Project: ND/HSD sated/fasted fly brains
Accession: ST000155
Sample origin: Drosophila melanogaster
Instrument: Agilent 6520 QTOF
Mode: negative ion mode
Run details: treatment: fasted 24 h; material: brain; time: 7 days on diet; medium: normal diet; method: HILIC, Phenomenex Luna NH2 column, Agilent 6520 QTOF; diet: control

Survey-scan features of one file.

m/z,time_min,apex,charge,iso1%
782.558,1.84,7.4e2,-,-
358.292,1.84,6.7e2,-,-
700.509,1.86,1.9e3,1,42
193.051,1.86,1.4e3,-,-
176.982,1.86,1.3e3,-,-
681.298,1.86,1.2e3,1,58
176.928,1.86,9.4e2,-,-
311.079,1.86,8.4e2,-,-
828.561,1.86,7.3e2,1,74
780.541,1.86,6.6e2,-,-
702.537,1.88,1.8e3,1,55
657.489,1.88,1.4e3,1,39
849.605,1.88,1.3e3,-,-
631.485,1.88,1.1e3,-,-
256.238,1.88,9.7e2,-,-
685.530,1.88,8.8e2,-,-
585.340,1.88,7.7e2,-,-
568.499,1.88,7.5e2,-,-
674.485,1.88,7.4e2,-,-
661.523,1.89,1.9e3,-,-
427.360,1.89,1.2e3,-,-
724.499,1.89,1.0e3,-,-
826.535,1.89,9.6e2,-,-
473.278,1.89,9.4e2,-,-
134.971,1.91,8.7e2,-,-
240.062,1.91,8.6e2,-,-
524.271,1.91,8.5e2,-,-
679.309,1.91,8.0e2,-,-
227.201,1.91,7.8e2,-,-
616.504,1.91,7.6e2,-,-
204.911,1.91,7.3e2,-,-
459.325,1.93,1.5e3,-,-
254.094,1.93,1.0e3,-,-
596.334,1.93,1.0e3,-,-
854.550,1.93,8.7e2,-,-
567.536,1.93,6.6e2,-,-
193.047,1.94,1.1e3,-,-
373.279,1.94,1.0e3,-,-
568.505,1.94,8.0e2,-,-
651.603,1.96,2.5e3,1,62
